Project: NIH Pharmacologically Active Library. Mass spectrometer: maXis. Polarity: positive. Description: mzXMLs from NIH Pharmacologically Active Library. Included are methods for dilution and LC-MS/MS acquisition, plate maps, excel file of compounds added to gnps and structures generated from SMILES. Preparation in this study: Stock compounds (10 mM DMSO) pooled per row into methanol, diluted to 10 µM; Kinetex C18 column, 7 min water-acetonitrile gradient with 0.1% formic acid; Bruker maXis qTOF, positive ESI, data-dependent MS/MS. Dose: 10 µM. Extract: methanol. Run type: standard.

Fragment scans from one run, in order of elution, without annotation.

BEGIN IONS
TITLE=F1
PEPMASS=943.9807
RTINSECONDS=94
316.9083 11
413.7897 22
477.1886 27
510.7911 18
515.0419 12
607.2580 26
623.4423 24
682.6888 24
714.9400 15
719.6790 29
767.6489 18
811.7133 14
943.9931 100
END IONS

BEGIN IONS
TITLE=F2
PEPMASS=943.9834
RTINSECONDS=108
133.9775 52
259.0613 58
541.7778 38
543.2613 34
558.7442 45
613.6757 23
617.6760 47
621.0394 27
633.5266 49
650.7250 40
651.2634 42
696.6501 27
713.8336 32
725.7094 47
783.5297 29
807.9242 26
873.5942 42
943.9781 100
END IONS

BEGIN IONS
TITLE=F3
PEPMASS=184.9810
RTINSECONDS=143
96.9618 20
98.9415 20
98.9593 100
99.9677 26
100.9532 23
101.9476 24
102.9347 34
106.9677 33
113.9622 33
115.0378 14
115.9640 27
116.9736 46
156.9593 20
156.9792 27
157.9733 23
160.9087 27
END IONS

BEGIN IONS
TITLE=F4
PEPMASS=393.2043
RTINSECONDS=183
82.0426 8
122.1398 7
147.8928 4
153.0121 11
156.8845 7
164.9226 6
167.0201 7
173.0725 8
193.1961 6
221.8516 8
300.0906 7
309.1432 9
310.8042 10
312.9448 6
318.1670 7
357.2284 8
360.9775 8
393.2068 100
END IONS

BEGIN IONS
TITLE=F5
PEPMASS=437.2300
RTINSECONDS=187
144.1026 78
147.0444 90
190.2363 40
208.8782 44
218.0349 78
220.9245 72
251.2021 38
256.3195 70
259.9073 80
270.1001 92
274.9994 94
296.1043 20
317.2019 60
331.8589 100
339.8653 90
344.3418 40
378.8804 52
419.7254 80
END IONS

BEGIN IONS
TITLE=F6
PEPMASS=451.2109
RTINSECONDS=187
107.9643 33
218.9410 16
231.0824 40
249.7814 37
261.1172 37
320.9421 47
338.1868 50
347.1657 28
358.8968 27
377.2280 13
377.8429 50
381.7606 36
391.2111 48
393.2171 35
435.2350 55
451.2162 100
END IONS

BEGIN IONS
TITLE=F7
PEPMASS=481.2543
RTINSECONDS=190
141.9177 15
152.0216 18
168.8696 21
265.8256 16
288.8711 12
351.9663 14
357.8382 16
385.3313 14
385.6909 20
403.2095 18
405.1943 13
415.1792 18
421.1459 21
447.8656 12
460.8818 12
470.1058 12
474.4312 18
481.2605 100
END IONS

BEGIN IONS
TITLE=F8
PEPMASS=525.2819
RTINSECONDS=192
113.0632 4
155.0625 4
158.9681 4
202.9379 3
233.0929 4
238.9546 4
260.1000 3
273.1313 3
295.1942 3
307.1693 4
320.8781 5
324.8766 5
333.2129 4
333.8308 5
337.2324 5
419.4648 3
440.3117 4
525.2861 100
END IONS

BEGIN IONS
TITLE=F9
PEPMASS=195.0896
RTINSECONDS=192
109.9589 47
112.9722 48
120.9557 56
135.9311 48
138.0160 28
138.9552 23
151.0513 54
154.0431 43
165.0761 49
167.0742 51
174.9693 54
177.0596 33
179.0622 43
195.0898 100
END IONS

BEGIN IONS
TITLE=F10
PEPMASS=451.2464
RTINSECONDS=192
125.0652 48
174.0428 38
190.9426 38
231.1159 33
242.1466 35
251.9948 36
267.0277 7
301.8933 30
317.9470 39
341.2356 27
347.4182 37
351.0447 25
359.2440 27
381.2788 7
449.1935 27
451.2515 100
END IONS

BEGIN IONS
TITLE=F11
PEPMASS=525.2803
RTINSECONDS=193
168.9809 16
185.2323 16
213.0442 16
214.8959 21
216.0499 16
269.9172 26
278.8982 14
280.1328 16
291.1626 14
309.7912 19
313.2021 16
323.1462 23
336.8342 16
350.8807 17
359.2403 14
378.3464 18
412.8184 20
525.2844 100
END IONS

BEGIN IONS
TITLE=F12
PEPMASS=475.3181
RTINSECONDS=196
148.9744 5
160.0767 7
177.9135 7
201.9609 9
204.0424 10
205.0330 7
219.0502 5
233.0504 6
247.0023 7
275.8188 5
322.9530 9
349.2421 7
350.8807 6
367.7861 6
421.8162 7
457.3593 10
472.2316 5
475.3226 100
END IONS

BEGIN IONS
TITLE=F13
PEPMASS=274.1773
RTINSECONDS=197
103.9429 13
139.0092 12
152.8375 17
168.0785 16
169.0947 16
172.1129 12
173.1119 14
184.1115 16
185.1218 100
185.8993 14
186.1301 16
189.0797 15
200.1056 28
214.1134 13
216.9519 12
256.1699 11
259.0066 18
274.1814 47
END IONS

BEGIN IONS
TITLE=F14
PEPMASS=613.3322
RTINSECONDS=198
107.9686 8
122.9795 10
170.9998 8
241.0361 7
351.0747 9
392.8460 7
405.0344 8
407.3249 10
422.3929 10
434.8910 10
465.1779 12
471.9031 8
481.8608 11
520.1041 7
536.9148 10
540.6477 9
610.4304 12
613.3386 100
END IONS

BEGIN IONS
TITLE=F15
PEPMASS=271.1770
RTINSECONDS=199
82.9285 16
153.0690 15
154.0704 15
167.9760 14
169.0819 15
171.1041 15
184.1092 30
185.1167 40
186.1258 23
196.1162 16
198.1293 100
199.1301 30
208.7808 19
211.1383 20
212.1439 34
225.1160 16
226.1586 27
255.1677 16
END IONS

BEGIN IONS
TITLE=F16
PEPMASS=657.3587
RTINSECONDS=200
119.0082 79
236.1205 77
368.8637 77
384.9647 100
396.8408 100
405.8081 85
430.7917 66
441.8715 92
444.7924 55
470.1237 62
495.1949 66
516.6604 57
545.0350 87
583.8424 94
595.8644 64
601.2354 62
625.5315 87
646.1484 83
END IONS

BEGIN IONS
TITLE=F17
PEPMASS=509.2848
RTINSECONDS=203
135.0044 36
187.0434 100
218.9086 13
219.1001 30
239.9986 79
255.9022 60
278.1539 81
288.9251 72
307.0051 70
311.8436 49
312.0581 57
315.9341 70
351.8766 34
385.9487 75
394.7453 64
410.8872 87
503.0958 51
507.2786 60
END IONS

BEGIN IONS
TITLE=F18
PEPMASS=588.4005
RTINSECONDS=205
97.9777 60
145.9025 90
185.8854 81
216.9193 83
226.7669 58
256.8964 77
303.1842 73
342.9580 100
359.2473 60
394.7925 65
407.1795 73
414.7449 71
433.4552 63
446.8422 75
448.3876 88
509.8368 67
571.3942 58
585.3568 69
END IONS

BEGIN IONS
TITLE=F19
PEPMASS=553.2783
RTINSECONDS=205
119.9543 81
135.9727 87
187.0079 70
227.8832 58
254.1983 51
262.8934 83
273.0816 77
284.8995 60
297.2217 62
315.8844 100
327.1474 64
346.9541 87
405.4102 83
422.2408 66
431.8778 42
435.8827 42
505.0036 72
520.0441 49
END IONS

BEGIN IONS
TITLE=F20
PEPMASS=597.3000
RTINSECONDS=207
220.9453 21
226.9379 12
281.0627 26
281.1695 19
287.1483 17
294.8521 14
322.7883 20
377.8430 20
397.1217 15
403.9131 25
483.4826 19
483.5789 16
499.5752 10
579.3014 14
597.3085 100
END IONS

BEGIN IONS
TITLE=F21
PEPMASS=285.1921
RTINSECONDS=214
125.9973 52
164.9866 61
168.0846 67
169.0875 65
174.7972 61
184.1126 100
185.1203 86
196.2068 49
197.1167 62
198.1285 95
201.1386 57
212.1430 96
214.1391 45
227.1210 51
240.1680 52
241.0669 46
241.1658 52
242.1497 62
END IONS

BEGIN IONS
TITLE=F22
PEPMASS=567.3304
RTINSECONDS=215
151.9751 28
156.9521 38
221.0108 38
240.0299 19
247.0495 23
255.0596 37
263.0780 24
264.8728 42
346.1213 23
372.3850 30
379.8309 38
390.8172 30
420.8075 46
521.2808 34
548.1154 39
564.1820 26
565.3181 33
567.3380 100
END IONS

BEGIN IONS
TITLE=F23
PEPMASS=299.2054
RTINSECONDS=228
132.8873 38
150.9361 36
154.0897 43
167.0790 38
183.1008 35
184.1076 82
185.1182 100
194.9177 37
196.1115 36
198.1300 74
199.0744 51
199.1315 36
210.1266 56
212.1452 98
213.1403 35
228.1716 38
241.1838 34
254.1922 39
END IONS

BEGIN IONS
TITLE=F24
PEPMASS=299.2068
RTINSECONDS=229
48.9831 22
171.1047 29
173.9348 27
184.1176 49
185.1196 100
198.1281 26
199.1282 23
202.9432 34
212.1139 35
212.1446 27
226.1318 28
227.1134 25
229.1287 26
234.0111 26
245.0320 22
251.8932 25
254.1902 43
299.2085 78
END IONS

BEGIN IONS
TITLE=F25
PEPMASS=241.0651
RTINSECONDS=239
67.9992 36
98.9514 13
104.0869 52
106.0474 15
140.9518 24
141.0700 40
145.0862 35
156.0802 30
168.0789 30
172.0109 41
178.9502 22
180.9178 12
181.0852 40
182.0942 100
196.1128 82
197.1235 69
198.1069 33
223.1221 38
END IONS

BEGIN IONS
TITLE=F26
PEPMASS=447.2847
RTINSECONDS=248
139.0608 74
146.0758 65
178.8199 59
178.9077 57
213.1342 100
214.9133 85
241.0668 72
250.8869 63
300.8774 68
303.1776 63
313.0964 85
319.7240 72
326.9139 100
339.6931 61
342.6784 72
355.3726 61
392.8931 76
445.3630 85
END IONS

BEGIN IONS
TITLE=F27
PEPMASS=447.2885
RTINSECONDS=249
109.1007 22
122.0651 21
129.8921 21
153.0541 24
168.8929 20
169.1077 20
185.9318 23
284.9134 17
287.9012 17
305.1251 16
327.8899 19
328.9793 19
340.1739 16
358.8443 21
362.2002 16
403.7134 22
431.8619 17
447.2874 100
END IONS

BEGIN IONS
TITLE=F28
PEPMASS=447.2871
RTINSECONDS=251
132.0765 6
151.9650 29
192.9776 20
220.0999 29
224.1162 24
249.9859 21
282.9243 23
313.2511 23
313.8679 39
314.8595 25
341.8128 9
361.1627 33
372.1770 22
377.1352 38
447.2924 100
END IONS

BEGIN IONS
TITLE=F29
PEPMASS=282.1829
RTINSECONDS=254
97.9935 41
128.9862 50
131.0743 40
140.0059 34
154.0603 24
158.9631 22
168.0868 26
184.1117 100
185.1076 47
209.1661 41
219.8698 48
223.0569 54
224.1432 33
238.1246 31
240.1067 45
252.1243 42
END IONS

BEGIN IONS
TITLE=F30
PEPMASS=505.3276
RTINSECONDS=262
132.9976 17
159.0583 13
188.0491 11
196.0226 10
221.0754 10
297.8501 11
314.1995 11
346.3799 11
348.8328 15
372.7878 15
392.8455 13
394.8086 13
395.8177 9
450.5145 10
473.2265 11
489.3427 19
501.2715 15
505.3305 100
END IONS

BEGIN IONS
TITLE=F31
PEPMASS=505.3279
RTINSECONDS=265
217.0102 4
277.1090 5
304.3602 4
313.2228 5
322.8381 4
345.9131 7
374.7809 5
387.1459 5
415.7670 6
418.8367 7
433.4966 5
441.0131 6
461.2232 5
461.3215 5
485.1686 4
489.4481 5
503.3009 5
505.3331 100
END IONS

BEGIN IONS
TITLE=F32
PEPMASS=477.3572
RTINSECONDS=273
96.9970 11
163.0643 15
166.8090 11
187.0622 23
249.1430 12
250.1789 100
251.1861 19
261.9517 6
281.1725 23
287.1075 14
303.0731 7
330.8476 18
342.1363 8
355.8174 6
357.1978 16
383.8791 15
432.6721 9
END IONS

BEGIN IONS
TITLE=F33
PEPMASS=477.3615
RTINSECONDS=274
132.9976 15
137.0938 14
139.9752 16
149.0131 19
176.9880 13
192.0938 13
240.0695 16
249.1526 12
250.1797 100
251.1801 22
253.1871 16
259.7404 12
261.0733 15
316.8864 21
336.0416 17
357.9132 18
404.0490 13
429.1358 13
END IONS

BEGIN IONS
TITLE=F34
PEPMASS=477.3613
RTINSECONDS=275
60.0913 4
83.9830 5
88.9913 10
121.1060 9
177.1523 4
249.1057 6
250.1772 100
250.8459 4
250.9500 7
251.1758 12
252.1749 3
257.1488 4
284.2284 6
359.4326 7
361.2953 3
389.1227 5
412.8788 5
475.3074 6
END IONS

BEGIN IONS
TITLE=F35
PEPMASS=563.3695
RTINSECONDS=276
147.0638 11
178.9983 11
209.0798 12
250.1749 13
271.0891 15
354.1729 11
356.8900 11
384.9330 15
409.9479 11
420.8070 10
429.2681 11
437.1100 11
447.2972 15
448.9362 12
521.6210 11
545.2666 13
546.2803 11
563.3713 100
END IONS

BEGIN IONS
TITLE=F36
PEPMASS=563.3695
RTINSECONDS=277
180.0488 8
202.0710 7
229.0690 8
250.2030 10
268.1898 7
273.1700 7
274.9135 7
307.1375 7
310.2008 8
324.8727 11
339.2197 7
353.9142 8
355.8789 9
386.6801 8
455.9254 12
470.9473 7
483.7187 8
563.3751 100
END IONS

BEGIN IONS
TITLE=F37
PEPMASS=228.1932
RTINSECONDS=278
84.9983 27
97.1029 34
97.9718 33
109.0990 32
121.0971 31
129.0766 26
133.0981 33
137.0005 35
141.9650 32
143.1627 31
154.0602 29
155.0772 30
157.0864 31
171.1047 100
172.1023 33
184.1069 42
185.1192 35
211.0990 30
END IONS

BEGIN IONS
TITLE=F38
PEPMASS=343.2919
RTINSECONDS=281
128.1083 34
134.8795 30
184.1015 11
188.9427 25
199.8561 8
228.1298 26
237.2039 28
240.2307 100
241.2335 33
262.1163 24
271.9088 33
272.8975 24
276.3046 35
286.1777 25
314.2559 24
328.2645 21
END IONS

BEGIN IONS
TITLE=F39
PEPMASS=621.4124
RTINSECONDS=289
154.9359 16
243.9397 10
272.8744 13
317.8791 11
328.8271 11
337.2356 13
346.3278 12
370.8148 11
383.4422 11
400.7628 11
415.2233 11
421.8196 11
433.8406 18
465.5505 16
486.4144 13
489.2015 11
574.3621 14
621.4112 100
END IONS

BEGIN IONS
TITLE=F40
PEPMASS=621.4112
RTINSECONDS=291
133.9772 4
190.8984 4
220.9245 3
224.8886 3
255.1544 4
337.1992 4
371.2306 4
389.2479 3
394.8480 3
412.8663 4
422.8955 4
447.2841 3
482.7648 4
491.2640 3
505.3123 3
514.2642 3
540.4617 3
621.4180 100
END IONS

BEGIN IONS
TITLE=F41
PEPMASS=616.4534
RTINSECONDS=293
159.1361 66
217.9848 79
227.9524 86
239.1544 88
259.1119 77
321.1844 89
323.2244 75
334.9150 77
363.9708 73
365.1984 64
412.8258 57
434.8736 61
482.7691 80
484.3929 66
496.9891 80
499.0901 73
505.3570 75
594.0811 100
END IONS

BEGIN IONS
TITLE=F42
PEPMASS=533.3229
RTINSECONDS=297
115.0186 23
118.9191 18
239.0808 18
260.1257 23
270.1494 26
274.0564 18
289.0776 18
290.1649 24
318.9522 20
350.3514 19
363.3299 22
375.1629 20
388.1889 18
423.3096 25
429.2847 20
487.3351 29
490.2373 24
533.3270 100
END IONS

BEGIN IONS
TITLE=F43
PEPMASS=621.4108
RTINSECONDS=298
164.9659 50
186.9371 40
188.1064 42
202.9121 53
226.8928 49
260.1349 65
266.9591 60
376.8567 58
414.7570 54
429.2758 56
484.1082 50
487.3060 57
499.3302 44
519.3272 54
520.8433 69
531.7011 44
584.7743 63
619.3964 100
END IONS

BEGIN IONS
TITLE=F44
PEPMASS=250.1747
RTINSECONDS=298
106.0633 37
107.0706 54
120.0784 58
134.0970 63
143.8828 20
148.1149 59
149.1175 23
150.1181 39
163.1366 56
170.9683 41
204.1814 51
206.1829 42
209.9784 29
248.2369 100
END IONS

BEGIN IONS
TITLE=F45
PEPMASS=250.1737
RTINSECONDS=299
57.0511 51
91.0553 44
97.9028 42
101.9536 61
106.0654 54
107.0722 50
110.9776 49
120.0873 46
134.9419 59
136.9260 50
140.9116 49
142.9866 45
149.9816 53
150.0572 54
158.9454 41
181.9769 42
191.1680 64
248.2318 100
END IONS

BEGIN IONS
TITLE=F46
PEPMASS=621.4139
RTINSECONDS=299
244.8795 29
272.9534 23
294.1927 29
332.0147 29
373.0490 29
375.3707 23
395.2436 19
422.7769 22
435.2182 29
436.3276 23
451.5035 29
470.9430 34
484.1434 25
514.8015 19
541.0356 19
611.3641 21
619.3992 100
621.4169 60
END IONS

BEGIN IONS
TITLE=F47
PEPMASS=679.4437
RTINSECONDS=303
199.0967 80
244.8728 75
263.1189 57
278.9040 79
368.8813 74
411.6815 57
422.4365 52
442.7990 49
457.1025 56
489.0115 84
497.2590 51
514.2047 85
523.0934 54
573.2646 51
575.7263 100
603.4116 54
603.8468 48
633.4240 57
END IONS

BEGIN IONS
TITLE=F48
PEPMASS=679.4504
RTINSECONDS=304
132.0513 9
251.0791 7
273.1739 7
328.1816 10
331.2138 7
363.9217 7
396.7845 7
426.6738 8
430.9851 7
433.8243 8
435.2308 8
466.7541 8
500.8082 9
514.0523 7
565.1742 7
663.6790 7
674.6146 8
679.4590 100
END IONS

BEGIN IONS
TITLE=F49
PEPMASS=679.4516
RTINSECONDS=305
128.9523 2
132.8623 2
199.0523 2
213.1109 2
217.0867 2
319.9980 2
396.1862 2
426.4150 2
426.8713 2
474.1884 2
487.7503 2
503.5157 2
580.2784 2
582.4380 2
652.1008 2
673.1010 2
676.4151 2
679.4586 100
END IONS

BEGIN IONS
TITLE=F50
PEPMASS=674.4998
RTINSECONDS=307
132.9816 66
277.1689 89
321.0811 92
402.8177 89
409.1743 62
409.3917 64
413.9551 72
427.9122 98
461.3817 62
466.7627 64
499.3928 98
508.9341 72
512.5822 68
546.6149 66
563.6658 83
587.1451 72
599.7271 100
670.9130 81
END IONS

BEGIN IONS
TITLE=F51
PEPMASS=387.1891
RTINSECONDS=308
92.0189 50
101.9496 31
121.0993 30
148.1203 35
155.0599 34
175.0118 100
193.0329 35
198.1238 41
217.9114 29
220.9068 32
227.0458 34
231.0703 37
235.1332 33
236.1200 36
245.0416 39
275.0720 32
330.8118 44
333.8342 37
END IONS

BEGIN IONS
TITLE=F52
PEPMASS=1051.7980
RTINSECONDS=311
47.9109 24
129.0494 21
307.8739 19
452.2057 21
486.8536 19
537.3876 100
538.3640 26
538.4034 34
539.3763 28
611.0983 28
664.7198 19
684.6806 25
693.8828 20
709.5364 29
761.9448 22
821.1921 20
903.9660 20
921.4036 23
END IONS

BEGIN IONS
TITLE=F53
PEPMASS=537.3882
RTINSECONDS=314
122.1155 37
156.1001 32
175.9831 28
182.1568 28
225.0647 37
245.1474 26
268.8715 31
276.0069 27
278.2068 31
318.8594 26
331.0543 29
336.0744 26
351.1524 54
351.2531 25
395.2040 26
477.7791 28
488.9991 29
537.3925 100
END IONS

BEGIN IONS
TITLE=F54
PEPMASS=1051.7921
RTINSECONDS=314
123.0101 21
221.8721 21
278.2068 17
298.9055 14
349.8594 23
425.1702 21
537.3314 17
537.3834 100
538.3962 87
539.3832 27
657.1111 17
681.7205 22
685.3110 15
685.8321 15
718.7007 14
816.6469 15
836.7391 14
856.1144 30
END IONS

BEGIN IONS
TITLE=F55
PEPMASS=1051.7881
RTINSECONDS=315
129.0473 31
208.7661 22
295.0915 15
490.4927 14
524.4841 19
537.3899 100
538.3907 26
538.5112 15
539.3799 22
540.4158 16
579.0900 24
675.9906 17
678.3214 20
727.7580 16
770.6176 18
815.6923 23
875.0113 20
960.4152 16
END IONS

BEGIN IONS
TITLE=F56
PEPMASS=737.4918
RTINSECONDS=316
135.0115 14
203.9970 9
235.0968 13
239.0840 13
262.9487 9
309.7737 9
311.8053 10
323.0890 10
364.9290 12
421.1788 10
460.7454 9
490.8414 9
497.4559 12
538.4146 10
543.2656 11
621.4160 10
694.1303 10
737.5010 100
END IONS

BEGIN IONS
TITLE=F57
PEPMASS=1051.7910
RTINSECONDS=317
62.9291 11
107.9706 12
129.0506 19
279.9096 10
423.4530 16
537.3956 100
538.3892 12
538.4352 16
539.3900 9
624.7596 10
624.9586 13
631.8391 10
638.8225 12
643.6257 12
696.8441 11
763.6336 12
768.7021 11
829.1464 11
END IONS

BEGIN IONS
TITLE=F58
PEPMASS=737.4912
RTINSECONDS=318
227.8837 8
279.1477 11
384.7693 10
385.1794 11
459.6611 7
465.9683 14
481.0006 7
549.9668 9
553.0752 8
571.0673 10
610.7946 7
634.5289 9
665.7275 9
679.4683 9
707.7047 9
730.0320 9
735.3603 10
737.5013 100
END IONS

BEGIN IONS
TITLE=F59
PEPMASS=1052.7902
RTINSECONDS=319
129.0519 11
154.0901 10
302.1184 10
315.0013 12
365.8423 10
462.7344 12
467.5077 13
536.1266 13
537.4005 100
537.7593 10
538.3934 30
539.3910 23
539.4962 10
556.8497 13
582.8135 11
627.9230 12
738.1534 12
826.6671 14
END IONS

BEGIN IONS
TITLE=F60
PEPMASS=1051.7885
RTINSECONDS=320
136.0727 16
301.2124 11
382.2471 10
399.4058 14
409.1826 11
453.8712 11
499.5354 13
537.2881 12
537.3958 100
538.3982 41
539.3984 18
552.7938 14
707.7093 13
737.8553 11
780.5955 14
846.8228 12
892.2344 15
899.0965 12
END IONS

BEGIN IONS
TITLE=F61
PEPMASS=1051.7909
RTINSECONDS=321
129.0497 13
227.0043 13
301.8798 15
370.8657 16
422.1928 14
448.4140 16
466.9184 15
537.3917 100
538.3943 34
539.3960 17
541.7501 13
567.3066 13
567.7476 19
627.8185 15
632.3400 14
675.1277 13
716.7883 13
725.5916 19
END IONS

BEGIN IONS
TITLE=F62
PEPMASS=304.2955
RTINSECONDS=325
91.0552 72
99.1039 23
118.0545 20
148.1034 22
163.1153 21
173.1222 25
174.1345 21
188.1419 21
200.9550 27
204.8676 26
207.9530 27
212.2342 100
213.2372 53
227.1598 21
232.8527 24
236.0344 22
279.0076 21
304.2925 53
END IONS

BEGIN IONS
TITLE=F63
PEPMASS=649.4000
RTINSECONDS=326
184.1069 46
198.1238 40
260.8708 54
271.1446 61
288.9183 53
337.1006 100
406.7982 43
408.8683 39
413.0080 64
531.9218 55
540.9710 47
545.3685 62
548.4033 49
551.0960 53
551.4185 43
575.7084 53
591.3726 53
605.4092 56
END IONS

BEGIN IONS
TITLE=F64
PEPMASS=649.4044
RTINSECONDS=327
170.0848 45
287.0035 28
337.1009 31
406.8187 33
422.1555 45
440.0361 36
470.8096 34
475.1078 34
488.7708 48
537.5789 38
538.3796 37
539.3940 54
545.3588 35
546.3967 32
603.4030 100
603.4387 54
629.4047 29
647.3777 39
END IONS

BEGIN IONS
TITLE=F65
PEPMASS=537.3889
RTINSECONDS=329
182.9529 28
187.0352 19
195.0347 19
196.0450 23
211.8141 19
237.9925 22
304.3292 20
307.0087 19
316.9504 21
326.2555 21
356.9576 19
428.8722 23
429.8002 23
439.2597 20
447.2676 21
473.9413 27
503.2612 28
537.3892 100
END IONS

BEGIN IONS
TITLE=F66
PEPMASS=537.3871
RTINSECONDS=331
60.9817 16
100.9912 14
136.9959 15
153.0022 15
162.9729 15
175.8485 16
184.1339 20
242.9275 16
281.1260 14
305.9040 16
344.3750 15
392.8415 18
393.0901 17
427.0603 17
429.1853 19
469.3290 15
535.4714 15
537.3911 100
END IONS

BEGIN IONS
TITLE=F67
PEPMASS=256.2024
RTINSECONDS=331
108.0987 13
128.0723 12
131.8569 12
146.0564 17
155.1665 14
157.0814 10
169.0893 14
170.0963 20
171.1033 100
171.1376 10
172.0762 16
172.1111 10
184.1127 16
185.1183 12
187.0977 13
195.1013 12
213.9193 22
256.2059 58
END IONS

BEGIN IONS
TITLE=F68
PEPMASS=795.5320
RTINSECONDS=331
272.9304 45
313.1982 63
322.1376 60
330.8950 75
343.1756 67
355.3498 54
375.2050 55
419.9537 60
463.0504 79
537.3820 100
537.4399 55
538.6448 52
620.6910 57
640.8254 67
693.6890 46
763.0442 64
784.7097 49
789.0199 51
END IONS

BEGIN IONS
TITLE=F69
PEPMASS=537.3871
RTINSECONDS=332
111.0867 75
146.0180 98
234.9898 83
263.9305 100
280.9159 90
287.9550 85
315.8351 71
316.1889 94
321.2096 90
337.6563 73
338.2527 71
362.2757 73
373.7107 100
380.1484 85
423.8581 71
428.8556 90
451.9521 81
454.9656 87
END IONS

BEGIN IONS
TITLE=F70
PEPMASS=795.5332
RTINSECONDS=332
191.0607 17
285.1484 12
340.3315 16
369.0159 15
377.2860 16
418.8574 12
431.7912 12
438.7258 12
457.8997 12
524.6617 10
537.3811 15
538.3957 10
589.0565 13
607.8997 10
697.9891 11
717.5223 11
718.2103 13
795.5443 100
END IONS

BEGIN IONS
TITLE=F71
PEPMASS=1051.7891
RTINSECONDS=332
107.9622 5
129.0563 7
133.9888 6
361.1363 5
369.2109 10
407.9794 5
420.3455 5
456.7121 6
489.9373 5
536.8219 6
537.3934 100
537.4608 5
538.3959 44
539.3881 13
540.4018 10
814.8112 6
819.6533 7
857.5597 5
END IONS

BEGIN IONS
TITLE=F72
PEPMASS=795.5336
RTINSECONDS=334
129.9851 23
204.0396 17
267.0245 16
279.0977 16
321.2420 15
375.7917 17
380.8709 17
415.8813 17
430.8244 22
443.8984 19
446.9438 18
518.3397 18
537.3801 16
583.8274 18
645.0150 17
668.6575 19
787.4395 20
795.5427 100
END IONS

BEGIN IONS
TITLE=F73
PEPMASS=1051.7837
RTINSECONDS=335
129.0564 4
266.3192 4
282.2655 4
339.9023 5
370.9266 4
393.2208 5
443.9697 5
460.0876 4
484.2885 4
537.3067 7
537.3911 100
537.5249 5
537.5753 5
538.1436 4
538.4003 41
539.3907 12
651.6946 4
738.9535 4
END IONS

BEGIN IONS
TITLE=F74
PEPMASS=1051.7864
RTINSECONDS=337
309.2935 5
348.7657 5
353.9965 5
407.8948 5
437.6673 6
466.4959 5
471.0423 4
473.0964 5
522.6437 5
537.3901 100
537.4675 4
538.1737 5
538.3940 40
539.4010 14
540.3875 12
586.7205 5
587.1931 5
719.3145 5
END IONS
